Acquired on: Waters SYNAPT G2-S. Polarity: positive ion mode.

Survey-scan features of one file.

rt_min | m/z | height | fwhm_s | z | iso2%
8.97 | 441.2956 | 5.4e2 | 41 | - | -
9.03 | 443.2464 | 1.4e3 | 63 | - | -
9.03 | 817.6709 | 1.2e3 | 17 | - | -
9.03 | 152.1070 | 1.2e3 | 191 | - | -
9.03 | 240.1701 | 1.1e3 | 87 | - | -
9.03 | 818.6666 | 1.1e3 | 78 | - | -
9.03 | 343.2930 | 1.1e3 | 63 | - | -
9.03 | 204.1128 | 1.1e3 | 195 | - | -
9.03 | 408.2317 | 1.1e3 | 153 | - | -
9.03 | 842.6642 | 7.4e2 | 29 | - | -
9.03 | 166.1586 | 7.4e2 | 99 | - | -
9.03 | 476.3039 | 6.8e2 | 128 | - | -
9.03 | 203.1496 | 6.5e2 | 54 | - | -
9.03 | 537.1633 | 6.2e2 | 75 | - | -
9.03 | 182.1897 | 5.9e2 | 124 | - | -
9.03 | 225.1959 | 5.7e2 | 37 | - | -
9.03 | 551.3287 | 5.6e2 | 32 | - | -
9.03 | 451.3593 | 4.3e2 | 29 | - | -
9.11 | 207.0318 | 1.2e3 | 153 | - | -
9.11 | 352.2221 | 1.1e3 | 80 | - | -
9.11 | 536.1625 | 1.0e3 | 203 | - | -
9.11 | 486.4975 | 1.0e3 | 37 | - | -
9.11 | 404.2832 | 8.4e2 | 58 | - | -
9.11 | 371.1016 | 7.8e2 | 79 | - | -
9.11 | 745.5436 | 7.0e2 | 99 | - | -
9.11 | 225.1446 | 6.7e2 | 95 | - | -
9.11 | 206.1383 | 6.6e2 | 37 | - | -
9.11 | 328.2082 | 6.5e2 | 36 | - | -
9.11 | 815.6206 | 6.2e2 | 41 | - | -
9.11 | 166.0862 | 5.6e2 | 73 | - | -
9.17 | 241.1172 | 1.3e3 | 25 | - | -
9.17 | 262.1293 | 9.7e2 | 71 | - | -
9.17 | 468.3873 | 9.0e2 | 150 | - | -
9.17 | 801.6330 | 8.6e2 | 79 | - | -
9.17 | 299.1618 | 7.0e2 | 44 | - | -
9.17 | 556.4386 | 6.9e2 | 90 | - | -
9.17 | 251.1498 | 6.4e2 | 37 | - | -
9.17 | 170.1282 | 5.8e2 | 25 | - | -
9.17 | 506.2768 | 5.1e2 | 34 | - | -
9.23 | 228.1592 | 1.1e3 | 24 | - | -
9.23 | 789.6317 | 9.9e2 | 95 | - | -
9.23 | 702.4103 | 8.6e2 | 108 | - | -
9.23 | 343.0148 | 6.7e2 | 90 | - | -
9.23 | 365.1544 | 6.1e2 | 66 | - | -
9.23 | 230.1380 | 5.1e2 | 41 | - | -
9.23 | 832.6862 | 4.5e2 | 29 | - | -
9.31 | 371.2258 | 1.3e3 | 175 | - | -
9.31 | 294.2040 | 1.2e3 | 66 | - | -
9.31 | 382.2526 | 1.2e3 | 116 | - | -
9.31 | 815.6530 | 1.1e3 | 78 | - | -
9.31 | 349.1589 | 8.0e2 | 58 | - | -
9.31 | 324.1988 | 7.9e2 | 58 | - | -
9.31 | 845.6758 | 7.1e2 | 42 | - | -
9.31 | 209.1282 | 7.1e2 | 83 | - | -
9.31 | 506.3125 | 6.4e2 | 78 | - | -
9.31 | 270.1799 | 6.3e2 | 32 | - | -
9.31 | 369.1766 | 6.2e2 | 25 | - | -
9.31 | 430.2415 | 5.0e2 | 54 | - | -
9.37 | 803.6410 | 1.0e3 | 32 | - | -
9.37 | 839.6453 | 9.0e2 | 17 | - | -
9.37 | 475.1505 | 8.4e2 | 99 | - | -
9.37 | 368.4232 | 7.8e2 | 78 | - | -
9.37 | 208.1327 | 7.8e2 | 94 | - | -
9.37 | 247.0928 | 7.6e2 | 61 | - | -
9.37 | 280.1736 | 6.0e2 | 63 | - | -
9.37 | 505.1022 | 6.0e2 | 73 | - | -
9.37 | 846.6994 | 5.9e2 | 37 | - | -
9.37 | 193.1256 | 5.0e2 | 29 | - | -
9.45 | 459.4745 | 9.5e2 | 29 | - | -
9.45 | 458.2222 | 8.8e2 | 75 | - | -
9.45 | 303.1174 | 8.8e2 | 66 | - | -
9.51 | 227.1826 | 1.1e3 | 179 | - | -
9.51 | 342.0171 | 1.1e3 | 167 | - | -
9.51 | 266.9982 | 1.0e3 | 187 | - | -
9.51 | 309.1845 | 9.0e2 | 17 | - | -
9.51 | 827.6510 | 8.6e2 | 87 | - | -
9.51 | 326.9643 | 7.5e2 | 129 | - | -
9.51 | 813.6335 | 7.2e2 | 36 | - | -
9.51 | 180.1015 | 6.5e2 | 37 | - | -
9.51 | 402.3579 | 6.5e2 | 49 | - | -
9.51 | 383.2516 | 6.1e2 | 46 | - | -
9.51 | 267.1326 | 5.2e2 | 22 | - | -
9.51 | 363.3086 | 5.0e2 | 41 | - | -
9.59 | 536.3156 | 1.3e3 | 74 | 2 | -
9.59 | 817.6692 | 9.7e2 | 67 | - | -
9.59 | 592.3149 | 6.7e2 | 107 | - | -
9.59 | 296.1688 | 6.5e2 | 90 | - | -
9.59 | 825.5591 | 6.2e2 | 49 | - | -
9.59 | 746.4244 | 5.4e2 | 29 | - | -
9.65 | 369.3819 | 7.5e2 | 124 | - | -
9.65 | 216.1227 | 6.6e2 | 95 | - | -
9.65 | 184.1085 | 5.4e2 | 41 | - | -
9.71 | 160.1331 | 1.3e3 | 103 | - | -
9.71 | 837.2426 | 1.1e3 | 73 | - | -
9.71 | 365.2756 | 8.0e2 | 111 | - | -
9.71 | 247.1795 | 7.4e2 | 24 | - | -
9.71 | 157.1083 | 7.2e2 | 29 | - | -
9.71 | 214.2522 | 6.8e2 | 99 | - | -
9.71 | 388.3927 | 6.5e2 | 49 | - | -
9.71 | 564.3568 | 6.4e2 | 33 | - | -
9.71 | 371.1052 | 6.3e2 | 50 | - | -
9.71 | 184.1806 | 6.2e2 | 66 | - | -
9.71 | 459.2781 | 6.2e2 | 65 | - | -
9.71 | 170.1366 | 5.8e2 | 53 | - | -
9.79 | 149.0233 | 1.2e3 | 233 | - | -
9.79 | 824.5501 | 1.1e3 | 116 | - | -
9.79 | 210.1847 | 7.6e2 | 46 | - | -
9.79 | 814.6300 | 7.0e2 | 34 | - | -
9.79 | 321.1292 | 5.6e2 | 41 | - | -
9.79 | 563.2025 | 5.2e2 | 66 | - | -
9.85 | 688.1967 | 1.3e3 | 162 | - | -
9.85 | 591.8167 | 8.3e2 | 46 | - | -
9.85 | 451.7344 | 7.5e2 | 54 | - | -
9.85 | 125.1083 | 7.1e2 | 22 | - | -
9.85 | 453.7176 | 5.1e2 | 29 | - | -
9.85 | 237.2313 | 4.7e2 | 37 | - | -
9.93 | 664.4527 | 1.4e3 | 124 | - | -
9.93 | 229.1546 | 1.3e3 | 78 | - | -
9.93 | 200.1277 | 8.5e2 | 153 | - | -
9.93 | 815.6345 | 8.2e2 | 58 | - | -
9.93 | 519.3054 | 7.8e2 | 38 | - | -
9.93 | 515.5355 | 6.9e2 | 62 | - | -
9.93 | 303.2132 | 6.4e2 | 25 | - | -
9.99 | 238.9913 | 1.2e3 | 17 | - | -
9.99 | 653.3578 | 1.1e3 | 50 | - | -
9.99 | 696.3552 | 1.0e3 | 34 | - | -
9.99 | 125.0712 | 8.4e2 | 29 | - | -
9.99 | 707.3494 | 8.3e2 | 58 | - | -
9.99 | 504.1056 | 8.2e2 | 157 | - | -
9.99 | 699.3621 | 8.0e2 | 29 | - | -
9.99 | 324.2015 | 6.6e2 | 22 | - | -
9.99 | 261.1948 | 6.5e2 | 58 | - | -
9.99 | 462.2891 | 4.4e2 | 33 | - | -
10.07 | 133.0858 | 1.4e3 | 241 | - | -
10.07 | 209.1660 | 1.0e3 | 29 | - | -
10.07 | 613.1781 | 8.4e2 | 120 | - | -
10.07 | 407.3346 | 7.0e2 | 145 | - | -
10.07 | 305.1834 | 6.2e2 | 41 | - | -
10.07 | 111.0917 | 6.0e2 | 107 | - | -
10.13 | 237.1958 | 1.0e3 | 182 | - | -
10.13 | 247.1826 | 9.0e2 | 140 | - | -
10.13 | 303.2380 | 8.9e2 | 96 | - | -
10.13 | 222.1336 | 8.1e2 | 62 | - | -
10.13 | 237.1576 | 6.9e2 | 21 | - | -
10.13 | 764.2113 | 6.0e2 | 38 | - | -
10.13 | 192.8880 | 5.6e2 | 87 | - | -
10.19 | 375.0963 | 1.4e3 | 128 | - | -
10.19 | 146.0927 | 1.4e3 | 21 | - | -
10.19 | 652.8578 | 1.3e3 | 29 | - | -
10.19 | 840.4317 | 8.0e2 | 55 | - | -
10.19 | 430.3877 | 7.3e2 | 29 | - | -
10.19 | 203.1496 | 6.8e2 | 55 | - | -
10.19 | 170.0940 | 5.4e2 | 29 | - | -
10.19 | 146.1164 | 5.3e2 | 46 | - | -
10.28 | 519.1755 | 9.9e2 | 87 | - | -
10.28 | 808.4273 | 8.7e2 | 46 | - | -
10.28 | 750.5601 | 8.7e2 | 63 | - | -
10.28 | 432.2786 | 7.9e2 | 140 | - | -
10.28 | 205.1543 | 7.5e2 | 41 | - | -
10.34 | 485.2765 | 1.1e3 | 25 | - | -
10.34 | 499.7516 | 9.5e2 | 74 | 2 | -
10.34 | 243.1702 | 4.8e2 | 41 | - | -
10.42 | 357.2112 | 1.1e3 | 121 | - | -
10.42 | 470.2662 | 8.1e2 | 29 | - | -
10.42 | 170.1296 | 7.8e2 | 50 | - | -
10.42 | 541.2631 | 6.2e2 | 29 | - | -
10.42 | 750.3859 | 5.1e2 | 21 | - | -
10.48 | 159.1130 | 7.4e2 | 63 | - | -
10.48 | 745.5569 | 7.3e2 | 53 | - | -
10.48 | 803.6576 | 6.5e2 | 25 | - | -
10.48 | 539.2745 | 6.3e2 | 29 | - | -
10.56 | 252.1953 | 8.1e2 | 82 | - | -
10.56 | 195.1556 | 8.0e2 | 58 | - | -
10.56 | 303.2119 | 7.1e2 | 58 | - | -
10.56 | 227.1997 | 6.2e2 | 41 | - | -
10.62 | 837.2421 | 1.3e3 | 46 | - | -
10.62 | 721.7012 | 8.8e2 | 21 | - | -
10.62 | 257.1973 | 8.1e2 | 29 | - | -
10.68 | 527.1551 | 9.4e2 | 92 | - | -
10.68 | 323.1995 | 9.3e2 | 26 | - | -
10.68 | 689.1960 | 8.4e2 | 38 | - | -
10.68 | 324.1987 | 6.2e2 | 33 | - | -
10.68 | 201.1227 | 6.0e2 | 70 | - | -
10.82 | 742.7197 | 8.4e2 | 29 | - | -
10.82 | 103.9555 | 8.1e2 | 159 | - | -
10.82 | 416.0340 | 6.6e2 | 58 | - | -
10.82 | 230.6347 | 6.2e2 | 24 | - | -
10.82 | 194.8867 | 6.0e2 | 38 | - | -
10.90 | 294.2059 | 1.2e3 | 174 | - | -
10.90 | 787.6003 | 1.1e3 | 80 | - | -
10.90 | 619.6711 | 1.1e3 | 21 | - | -
10.90 | 307.1996 | 1.0e3 | 99 | - | -
10.90 | 132.1018 | 9.4e2 | 191 | - | -
10.90 | 139.0501 | 9.2e2 | 58 | - | -
10.90 | 124.0868 | 8.5e2 | 158 | - | -
10.90 | 192.8882 | 8.4e2 | 17 | - | -
10.90 | 399.3562 | 7.9e2 | 41 | - | -
10.90 | 195.1128 | 7.8e2 | 62 | - | -
10.90 | 696.7462 | 7.6e2 | 58 | - | -
10.90 | 340.5401 | 7.0e2 | 42 | - | -
10.90 | 222.1682 | 6.8e2 | 41 | - | -
10.90 | 476.3050 | 6.6e2 | 38 | - | -
10.90 | 814.6198 | 6.2e2 | 46 | - | -
10.96 | 519.8134 | 1.3e3 | 46 | - | -
10.96 | 273.1440 | 7.8e2 | 26 | - | -
10.96 | 580.6234 | 7.0e2 | 29 | - | -
10.96 | 184.1692 | 6.8e2 | 99 | - | -
10.96 | 210.1848 | 6.5e2 | 50 | - | -
10.96 | 236.1647 | 5.1e2 | 34 | - | -
10.96 | 212.1640 | 4.9e2 | 45 | - | -
11.04 | 556.4409 | 7.3e2 | 84 | - | -
11.04 | 743.3858 | 7.3e2 | 21 | - | -
11.04 | 722.3787 | 5.9e2 | 29 | - | -
11.04 | 120.1016 | 5.8e2 | 38 | - | -
11.10 | 637.2999 | 1.1e3 | 24 | - | -
11.10 | 172.1078 | 9.1e2 | 51 | - | -
11.10 | 250.0926 | 8.8e2 | 108 | - | -
11.16 | 346.3090 | 1.3e3 | 122 | - | -
11.16 | 619.3311 | 1.1e3 | 33 | - | -
11.16 | 401.2349 | 1.1e3 | 174 | - | -
11.16 | 400.2176 | 1.0e3 | 38 | - | -
11.16 | 809.9824 | 6.5e2 | 21 | - | -
11.25 | 483.1084 | 1.3e3 | 33 | - | -
11.25 | 817.6453 | 9.1e2 | 29 | - | -
11.25 | 217.1047 | 9.0e2 | 26 | - | -
11.31 | 663.4593 | 1.1e3 | 58 | - | -
11.31 | 580.4605 | 9.8e2 | 83 | - | -
11.39 | 415.2519 | 1.4e3 | 105 | - | -
11.39 | 838.4125 | 9.1e2 | 26 | - | -
11.39 | 746.3729 | 8.7e2 | 21 | - | -
11.45 | 415.2564 | 1.3e3 | 37 | - | -
11.45 | 200.1386 | 1.1e3 | 41 | - | -
11.45 | 751.2336 | 1.1e3 | 37 | - | -
11.45 | 637.3126 | 9.6e2 | 41 | - | -
11.45 | 664.4570 | 9.2e2 | 67 | - | -
11.53 | 580.2932 | 1.2e3 | 79 | - | -
11.53 | 761.3665 | 1.2e3 | 37 | - | -
11.53 | 810.3016 | 1.1e3 | 21 | - | -
11.53 | 401.2250 | 1.1e3 | 16 | - | -
11.53 | 839.4080 | 1.1e3 | 21 | - | -
11.53 | 203.1495 | 6.7e2 | 33 | - | -
11.59 | 191.0767 | 1.4e3 | 21 | - | -
11.59 | 703.1624 | 1.3e3 | 29 | - | -
11.59 | 294.6809 | 1.2e3 | 26 | - | -
11.59 | 323.1923 | 1.1e3 | 29 | - | -
11.59 | 751.3832 | 1.1e3 | 29 | - | -
11.59 | 440.7564 | 1.1e3 | 37 | - | -
11.59 | 506.2776 | 1.0e3 | 112 | - | -
11.59 | 404.2171 | 9.9e2 | 50 | - | -
11.59 | 467.2483 | 9.8e2 | 33 | - | -
11.65 | 234.1813 | 1.3e3 | 42 | - | -
11.65 | 698.3481 | 1.3e3 | 17 | - | -
11.65 | 445.2582 | 1.2e3 | 26 | - | -
11.65 | 197.6438 | 1.2e3 | 29 | - | -
11.65 | 441.2184 | 1.1e3 | 16 | - | -
11.65 | 819.4274 | 9.6e2 | 21 | - | -
11.74 | 347.1210 | 1.3e3 | 16 | - | -
11.74 | 785.3654 | 1.2e3 | 50 | 3 | -
11.74 | 696.7567 | 1.1e3 | 33 | - | -
11.74 | 695.9508 | 1.1e3 | 121 | - | -
11.74 | 446.1338 | 9.0e2 | 45 | - | -
11.74 | 272.1964 | 8.9e2 | 50 | - | -
11.80 | 174.1239 | 1.4e3 | 43 | - | -
11.80 | 836.4124 | 1.3e3 | 72 | - | -
11.80 | 116.0704 | 1.3e3 | 26 | - | -
11.80 | 343.2324 | 1.2e3 | 33 | - | -
11.80 | 842.4188 | 1.1e3 | 26 | - | -
11.80 | 170.0807 | 1.0e3 | 17 | - | -
11.80 | 494.0143 | 9.7e2 | 25 | - | -
11.88 | 792.3519 | 1.2e3 | 43 | - | -
11.88 | 760.0677 | 1.2e3 | 33 | - | -
11.88 | 765.3955 | 1.2e3 | 37 | - | -
11.88 | 848.4191 | 1.1e3 | 42 | - | -
11.88 | 746.2965 | 9.3e2 | 21 | - | -
11.94 | 275.2065 | 1.4e3 | 100 | - | -
11.94 | 272.1704 | 1.2e3 | 38 | - | -
12.02 | 754.5561 | 1.1e3 | 33 | - | -
12.02 | 468.5204 | 1.0e3 | 71 | - | -
12.08 | 772.7212 | 1.3e3 | 80 | - | -
12.08 | 801.9043 | 1.2e3 | 34 | - | -
12.08 | 769.3945 | 1.2e3 | 38 | - | -
12.14 | 794.4121 | 1.1e3 | 42 | - | -
12.23 | 158.9507 | 1.3e3 | 29 | - | -
12.23 | 762.2744 | 1.2e3 | 45 | - | -
12.23 | 830.1436 | 1.1e3 | 38 | - | -
12.37 | 818.2367 | 1.4e3 | 17 | - | -
12.37 | 603.6479 | 1.3e3 | 38 | - | -
12.43 | 816.1721 | 1.4e3 | 26 | - | -
12.43 | 818.0465 | 1.3e3 | 21 | 3 | -
12.57 | 812.5745 | 1.3e3 | 29 | - | -
12.57 | 142.0860 | 1.1e3 | 21 | - | -
13.07 | 769.1549 | 1.3e3 | 26 | - | -
15.24 | 166.1071 | 1.2e3 | 58 | - | -
15.33 | 297.1434 | 1.4e3 | 29 | - | -
15.33 | 194.1172 | 9.7e2 | 54 | - | -
15.39 | 179.0349 | 1.4e3 | 44 | - | -
15.39 | 835.5926 | 1.0e3 | 66 | - | -
15.53 | 812.6084 | 7.8e2 | 24 | - | -
15.53 | 837.5983 | 5.7e2 | 29 | - | -
15.59 | 237.0785 | 1.2e3 | 172 | - | -
15.59 | 785.5970 | 1.2e3 | 34 | - | -
15.59 | 792.7063 | 1.1e3 | 29 | - | -
15.59 | 825.6326 | 1.0e3 | 17 | - | -
15.59 | 445.0812 | 9.6e2 | 54 | - | -
15.59 | 120.9820 | 9.4e2 | 57 | - | -
15.59 | 766.6934 | 7.4e2 | 29 | - | -
15.59 | 194.8864 | 6.4e2 | 29 | - | -
15.59 | 506.1013 | 6.4e2 | 24 | - | -
15.59 | 372.0638 | 6.1e2 | 53 | - | -
15.59 | 268.1624 | 4.0e2 | 29 | - | -
15.67 | 761.6057 | 1.3e3 | 37 | 1 | -
15.67 | 754.6895 | 1.2e3 | 25 | - | -
15.67 | 291.9933 | 9.5e2 | 118 | - | -
15.67 | 761.5905 | 8.9e2 | 34 | - | -
15.67 | 357.0113 | 8.3e2 | 184 | - | -
15.67 | 192.9798 | 7.6e2 | 66 | - | -
15.67 | 409.2749 | 7.1e2 | 17 | - | -
15.67 | 282.9927 | 6.3e2 | 74 | - | -
15.67 | 209.9139 | 5.1e2 | 50 | - | -
15.73 | 839.6536 | 1.3e3 | 41 | - | -
15.73 | 191.0010 | 9.5e2 | 78 | - | -
15.73 | 832.7305 | 8.8e2 | 29 | - | -
15.73 | 222.0846 | 8.8e2 | 177 | - | -
15.73 | 495.4375 | 8.8e2 | 86 | - | -
15.73 | 640.5830 | 7.9e2 | 123 | - | -
15.73 | 752.2193 | 7.8e2 | 54 | - | -
15.73 | 181.0329 | 5.4e2 | 24 | - | -
15.73 | 505.0877 | 5.3e2 | 37 | - | -
15.73 | 666.5978 | 4.6e2 | 24 | - | -
15.73 | 320.2926 | 4.5e2 | 22 | - | -
15.81 | 601.5095 | 1.1e3 | 32 | - | -
15.81 | 825.6873 | 1.1e3 | 45 | - | -
15.81 | 521.4519 | 1.1e3 | 34 | - | -
15.81 | 821.7286 | 1.0e3 | 58 | - | -
15.81 | 818.7116 | 9.8e2 | 46 | - | -
15.81 | 401.9839 | 9.8e2 | 69 | - | -
15.81 | 402.9802 | 7.1e2 | 37 | - | -
15.81 | 211.9122 | 5.7e2 | 36 | - | -
15.81 | 547.4686 | 5.3e2 | 45 | - | -
15.87 | 601.5179 | 1.3e3 | 37 | 1 | -
15.87 | 801.6859 | 1.2e3 | 20 | - | -
15.87 | 535.4690 | 1.2e3 | 37 | 1 | -
15.87 | 827.7095 | 1.1e3 | 29 | - | -
15.87 | 813.6875 | 1.0e3 | 20 | - | -
15.87 | 577.1228 | 8.9e2 | 91 | - | -
15.87 | 802.6990 | 8.3e2 | 24 | - | -
15.87 | 103.9557 | 6.8e2 | 102 | - | -
15.87 | 224.0636 | 6.7e2 | 74 | - | -
15.87 | 149.0449 | 5.6e2 | 22 | - | -
15.87 | 437.3134 | 5.1e2 | 44 | - | -
15.87 | 341.3511 | 4.5e2 | 34 | - | -
15.95 | 815.7032 | 1.3e3 | 20 | 1 | -
15.95 | 445.1173 | 1.1e3 | 78 | 1 | -
15.95 | 265.0190 | 1.0e3 | 106 | - | -
15.95 | 369.3495 | 1.0e3 | 37 | - | -
15.95 | 475.0010 | 9.0e2 | 61 | - | -
16.01 | 308.0246 | 1.1e3 | 57 | - | -
16.01 | 248.0583 | 9.0e2 | 208 | - | -
16.01 | 313.2738 | 7.8e2 | 37 | - | -
16.01 | 563.0702 | 7.5e2 | 61 | - | -
16.01 | 223.0271 | 7.1e2 | 66 | - | -
16.01 | 409.2794 | 6.8e2 | 78 | - | -
16.01 | 599.4948 | 6.5e2 | 29 | - | -
16.01 | 238.1793 | 5.2e2 | 53 | - | -
16.06 | 794.7225 | 1.3e3 | 29 | - | -
16.06 | 825.7524 | 1.0e3 | 41 | - | -
16.06 | 829.7256 | 9.3e2 | 37 | - | -
16.06 | 605.5479 | 8.7e2 | 41 | - | -
16.06 | 290.0141 | 5.1e2 | 20 | - | -
16.06 | 282.2076 | 4.7e2 | 45 | - | -
16.06 | 236.1632 | 4.3e2 | 15 | - | -
16.15 | 788.6020 | 9.7e2 | 66 | - | -
16.15 | 752.2389 | 8.2e2 | 22 | - | -
16.15 | 175.1327 | 6.4e2 | 62 | - | -
16.15 | 103.0752 | 5.8e2 | 261 | - | -
16.20 | 429.2382 | 8.0e2 | 57 | - | -
16.29 | 839.7751 | 1.1e3 | 49 | - | -
16.29 | 693.1735 | 9.3e2 | 214 | - | -
16.29 | 181.1332 | 7.8e2 | 270 | - | -
16.29 | 209.0289 | 7.5e2 | 110 | - | -
16.29 | 701.4081 | 5.4e2 | 64 | - | -
16.29 | 346.3060 | 5.2e2 | 34 | - | -
16.29 | 764.2012 | 5.0e2 | 20 | - | -
16.34 | 327.1987 | 1.2e3 | 66 | - | -
16.34 | 195.1121 | 5.7e2 | 37 | - | -
16.34 | 665.4507 | 4.8e2 | 103 | - | -
16.34 | 298.0456 | 4.7e2 | 36 | - | -
16.34 | 837.6068 | 4.6e2 | 32 | - | -
16.42 | 815.6553 | 1.1e3 | 29 | - | -
16.42 | 838.2236 | 9.4e2 | 34 | - | -
16.42 | 764.2220 | 7.6e2 | 24 | - | -
16.42 | 829.6785 | 7.3e2 | 37 | - | -
16.42 | 816.6401 | 7.1e2 | 41 | - | -
16.42 | 817.6779 | 6.8e2 | 24 | - | -
16.42 | 759.5681 | 6.2e2 | 57 | - | -
16.42 | 251.1752 | 5.7e2 | 44 | - | -
16.42 | 250.1904 | 4.8e2 | 34 | - | -
16.48 | 696.6453 | 1.2e3 | 106 | 1 | -
16.48 | 186.1847 | 9.5e2 | 139 | - | -
16.48 | 843.6620 | 7.4e2 | 32 | - | -
